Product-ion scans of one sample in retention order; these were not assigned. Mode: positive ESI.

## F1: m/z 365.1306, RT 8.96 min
**HIGH, > 40 %** 226.9491 158.9637
**MID, 10–40 %** 340.0743 363.2339 307.1557 252.1324 206.0716 252.8788 345.8167 191.8764

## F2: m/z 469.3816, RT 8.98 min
**HIGH, > 40 %** 469.3861
**MID, 10–40 %** 466.8102
**LOW, ≤ 10 %** 268.9774 205.2095 467.3313 204.7650 426.3585 318.9094 383.2966 143.9178

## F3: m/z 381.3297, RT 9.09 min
**HIGH, > 40 %** 381.3341
**LOW, ≤ 10 %** 370.4294 156.9549 226.9545 207.2209 243.9410 107.9661 185.9885 379.7700 161.2073

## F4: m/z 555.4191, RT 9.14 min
**HIGH, > 40 %** 555.4199
**MID, 10–40 %** 551.8826 420.8690 467.8036 522.3692 472.9447 159.0794 226.9522 499.6897 552.3831

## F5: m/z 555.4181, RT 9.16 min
**HIGH, > 40 %** 555.4261
**LOW, ≤ 10 %** 518.3340 241.2699 552.3898 135.0062 551.8751 552.9183 535.5027 280.1672 346.9578

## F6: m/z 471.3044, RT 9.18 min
**HIGH, > 40 %** 469.3848
**MID, 10–40 %** 200.9455 469.3082 321.2421 404.9480 92.9556 361.3248 407.3787 336.9362 128.9451

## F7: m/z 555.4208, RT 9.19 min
**HIGH, > 40 %** 555.4249
**MID, 10–40 %** 553.4467 553.2891 538.5386 421.2505 525.7794 521.4119 123.0831 552.8746 519.3597

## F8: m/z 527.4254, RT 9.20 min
**HIGH, > 40 %** 524.3519 525.8305 146.9883 226.9570 218.7646 525.3369 523.9965 459.3251 257.2213 253.8710

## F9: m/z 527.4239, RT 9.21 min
**HIGH, > 40 %** 527.4265
**MID, 10–40 %** 111.8913 524.3584 524.3474 525.4177 388.8524 525.3215 226.9424 521.1635 232.1260

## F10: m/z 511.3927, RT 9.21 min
**HIGH, > 40 %** 511.3971
**MID, 10–40 %** 243.9443 226.9516 469.3710 509.3091 174.9973 508.8465 106.9491 367.7721 506.6714

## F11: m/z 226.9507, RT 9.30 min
**HIGH, > 40 %** 158.9637
**MID, 10–40 %** 77.3792 143.9589 159.7276 159.8584

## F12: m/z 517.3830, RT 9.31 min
**HIGH, > 40 %** 517.3835 243.9445
**MID, 10–40 %** 481.2913 486.3697 251.1656 415.0540 242.9250 109.0672 261.1356 514.4158

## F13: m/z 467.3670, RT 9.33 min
**HIGH, > 40 %** 467.3696
**LOW, ≤ 10 %** 158.9668 226.9525 426.1206 463.5353 329.2283 409.3575 334.8934 398.7796 465.3588

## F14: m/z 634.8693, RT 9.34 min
**HIGH, > 40 %** 226.9525 362.9261 430.9159
**MID, 10–40 %** 566.8801 631.4393 158.9682 598.9056 633.1509 85.9763 634.8699

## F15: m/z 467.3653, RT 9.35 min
**HIGH, > 40 %** 429.3877 457.2964 291.0313 465.4318 465.3545 465.3889 465.6723
**MID, 10–40 %** 411.3537 427.3093 310.3246

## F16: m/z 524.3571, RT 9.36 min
**HIGH, > 40 %** 524.3631
**MID, 10–40 %** 522.5962 252.8791 513.3936 498.5973 521.3159 255.1408 522.3660 184.8837 270.3180

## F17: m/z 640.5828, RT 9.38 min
**HIGH, > 40 %** 640.5881
**MID, 10–40 %** 283.2591 311.2898 158.9636 255.2289 638.6591 369.0441 351.1880 638.7698 611.4196

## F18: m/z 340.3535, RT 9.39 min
**HIGH, > 40 %** 340.3586 338.1101 338.3297 316.8786 249.2606 273.1808
**MID, 10–40 %** 238.2272 337.8231 331.3067
**LOW, ≤ 10 %** 338.3940

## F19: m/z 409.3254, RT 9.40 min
**HIGH, > 40 %** 406.7522 123.9632 350.1645 195.1184 407.3398 243.9389 263.1567 226.9518 252.8630 371.1745

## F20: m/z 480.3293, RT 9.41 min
**HIGH, > 40 %** 480.3363
**MID, 10–40 %** 312.1465 349.8666 477.3677 207.0127 478.8287 396.7353
**LOW, ≤ 10 %** 379.1660 477.2664

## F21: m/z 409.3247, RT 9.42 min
**HIGH, > 40 %** 409.3290
**MID, 10–40 %** 299.2954 407.3542 313.9812 343.2085 368.2124
**LOW, ≤ 10 %** 229.1946 391.3658 367.6893

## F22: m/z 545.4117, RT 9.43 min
**HIGH, > 40 %** 261.1477 281.1273 543.3813 107.0523 261.9891 270.9855 263.1485 226.9463 276.9283 542.8876

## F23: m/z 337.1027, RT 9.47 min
**HIGH, > 40 %** 337.1033
**MID, 10–40 %** 179.9286
**LOW, ≤ 10 %** 156.1355 321.3119 304.3007 313.8141 335.2368 235.2382 335.1832 198.1736

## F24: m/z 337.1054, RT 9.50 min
**HIGH, > 40 %** 337.1055
**MID, 10–40 %** 205.0948 111.1136 297.9873 135.1190 124.0869 303.2983 142.1214 320.6595
**LOW, ≤ 10 %** 321.3335

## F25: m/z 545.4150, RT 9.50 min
**HIGH, > 40 %** 543.3741 502.2679 545.4142 478.1737 542.6168 226.9622 259.0264 431.3196 480.3959 542.5565

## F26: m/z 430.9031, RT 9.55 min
**HIGH, > 40 %** 226.9520
**MID, 10–40 %** 158.9687 227.9548 429.2516 251.0173 311.2940 86.0370 77.0661 144.0942 312.2862

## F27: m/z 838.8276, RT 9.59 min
**HIGH, > 40 %** 226.9516 430.9102 838.8272
**MID, 10–40 %** 702.8513 770.8576 362.9248 836.6266 835.2236 834.5795 836.5629

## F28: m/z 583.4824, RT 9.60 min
**HIGH, > 40 %** 257.1909 580.8967 226.9556 580.3979 580.4354 580.7336 310.9332 164.9255 128.9581 302.8616

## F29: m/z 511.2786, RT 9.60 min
**HIGH, > 40 %** 142.9370 294.9406 371.8289
**MID, 10–40 %** 226.9484 446.7911 378.9435 201.1632 353.7999 374.9325 509.6052

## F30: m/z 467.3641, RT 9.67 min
**HIGH, > 40 %** 158.9580 410.2811 465.2087 354.8853
**MID, 10–40 %** 463.2790

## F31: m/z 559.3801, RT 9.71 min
**HIGH, > 40 %** 559.3859 261.1418 305.7645 557.3524 199.1624 262.1462 556.3594 411.3619 528.6052 283.2663

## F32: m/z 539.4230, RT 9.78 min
**HIGH, > 40 %** 539.4284
**MID, 10–40 %** 537.3680 537.8627 472.8873 537.4919 537.2289 452.2347
**LOW, ≤ 10 %** 296.3438 418.2141 502.8836

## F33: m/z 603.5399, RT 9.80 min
**HIGH, > 40 %** 603.5416
**MID, 10–40 %** 601.4381 600.3995 600.7236 601.7094 578.6945 205.0813 243.9358 280.2704 309.8054

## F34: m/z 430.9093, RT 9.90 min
**HIGH, > 40 %** 226.9534
**MID, 10–40 %** 311.2877 158.9612
**LOW, ≤ 10 %** 362.9346 226.7755 184.8916 227.9616 116.1205 263.1632 265.2077

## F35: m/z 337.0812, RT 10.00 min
**HIGH, > 40 %** 316.2031 299.0851 202.8923 288.9292 270.9819 308.9369 318.2023 200.9493 334.9147 252.9418

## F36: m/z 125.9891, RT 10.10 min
**HIGH, > 40 %** 124.0876
**MID, 10–40 %** 124.0163 117.9548 105.9636 85.9614 84.9569 97.9859

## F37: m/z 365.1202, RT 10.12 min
**HIGH, > 40 %** 335.2423 322.8521 252.8972 158.9613 236.2380 344.9503 226.9519 362.3309 346.8791 203.1303

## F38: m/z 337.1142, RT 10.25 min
**HIGH, > 40 %** 322.8988 93.9752 207.1412 268.2628 296.8861
**MID, 10–40 %** 170.1581 272.8657

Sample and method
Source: Homo sapiens
Mass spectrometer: maXis
Clinical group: healthy
Method: electrospray ionization (positive), C18 reverse phase, maXis Impact
Extract: ethanol-water (1:1)
Material: skin swab
Data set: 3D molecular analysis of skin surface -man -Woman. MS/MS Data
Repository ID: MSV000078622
